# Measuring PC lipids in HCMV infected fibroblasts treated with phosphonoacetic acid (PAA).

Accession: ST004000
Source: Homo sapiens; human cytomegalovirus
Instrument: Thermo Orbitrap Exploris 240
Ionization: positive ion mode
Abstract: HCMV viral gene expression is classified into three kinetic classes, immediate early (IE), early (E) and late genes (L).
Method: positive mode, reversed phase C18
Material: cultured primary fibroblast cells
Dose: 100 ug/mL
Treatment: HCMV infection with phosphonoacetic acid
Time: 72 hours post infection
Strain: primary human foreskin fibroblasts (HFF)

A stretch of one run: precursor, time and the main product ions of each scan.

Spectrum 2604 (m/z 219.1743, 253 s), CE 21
mz | Intensity
:--- | :---
62.9229 | 3
87.9838 | 3
177.0908 | 4
219.1743 | 100

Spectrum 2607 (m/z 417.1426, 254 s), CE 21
mz | Intensity
:--- | :---
82.9451 | 8
144.0898 | 7
239.2861 | 6
276.9858 | 32
291.0019 | 100
356.9680 | 7
365.3412 | 6
371.9354 | 6
417.1419 | 49

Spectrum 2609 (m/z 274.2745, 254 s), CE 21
mz | Intensity
:--- | :---
51.9568 | 5
91.8812 | 5
109.9169 | 5
203.0853 | 12
209.1721 | 5
218.2009 | 5
250.1986 | 6
257.8439 | 5
260.0002 | 5
274.2742 | 100

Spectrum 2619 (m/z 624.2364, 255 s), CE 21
mz | Intensity
:--- | :---
72.0915 | 44
82.0960 | 37
106.8816 | 31
116.0459 | 36
275.3457 | 37
287.0670 | 34
295.1032 | 57
363.4474 | 36
624.2361 | 100

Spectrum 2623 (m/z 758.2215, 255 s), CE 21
mz | Intensity
:--- | :---
87.8657 | 3
149.0449 | 8
167.0553 | 3
221.0843 | 7
225.0430 | 6
239.0956 | 7
274.7135 | 3
281.0516 | 12
299.0620 | 26
341.0184 | 8
355.0698 | 15
359.0298 | 15
415.0373 | 14
429.0889 | 11
503.1098 | 9
628.3666 | 3
758.2224 | 100

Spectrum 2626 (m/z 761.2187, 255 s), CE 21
mz | Intensity
:--- | :---
184.0732 | 25
203.7707 | 8
230.8463 | 9
299.0631 | 8
406.8535 | 10
463.4091 | 10
613.3473 | 9
761.2213 | 100

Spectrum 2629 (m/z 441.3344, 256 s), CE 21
mz | Intensity
:--- | :---
52.9500 | 20
62.9226 | 20
85.0519 | 24
89.9192 | 21
167.9465 | 19
241.1677 | 21
318.7935 | 42
319.7947 | 41
363.7892 | 34
364.7920 | 67
409.7897 | 61
427.7997 | 31
441.3344 | 100

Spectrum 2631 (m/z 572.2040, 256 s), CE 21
mz | Intensity
:--- | :---
184.0734 | 100
202.8048 | 38
332.9586 | 46
344.8514 | 34
346.9728 | 68
364.9851 | 88
378.9986 | 69
407.0297 | 63
421.0471 | 49

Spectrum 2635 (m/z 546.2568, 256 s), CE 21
mz | Intensity
:--- | :---
70.9985 | 1
162.0660 | 1
167.9794 | 6
184.0731 | 10
185.0764 | 2
185.9906 | 3
186.0763 | 2
203.1130 | 2
207.9976 | 4
249.9066 | 2
258.9103 | 2
344.3203 | 2
485.2037 | 8
546.2552 | 100

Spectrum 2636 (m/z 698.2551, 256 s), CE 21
mz | Intensity
:--- | :---
83.9530 | 14
96.0477 | 15
203.0851 | 69
221.0843 | 54
239.0949 | 40
261.1733 | 17
295.1029 | 16
346.0090 | 17
369.1220 | 44
400.9431 | 16
562.2375 | 18
698.2519 | 100

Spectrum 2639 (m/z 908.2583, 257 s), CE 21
mz | Intensity
:--- | :---
113.0015 | 23
133.0856 | 28
151.0009 | 23
163.1877 | 26
202.0390 | 21
362.8092 | 27
596.3381 | 25
771.8859 | 26
858.9890 | 24
908.2551 | 100

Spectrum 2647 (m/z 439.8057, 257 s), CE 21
mz | Intensity
:--- | :---
65.0250 | 20
94.0460 | 19
203.0854 | 100
222.1055 | 21
297.0872 | 20
396.8106 | 17
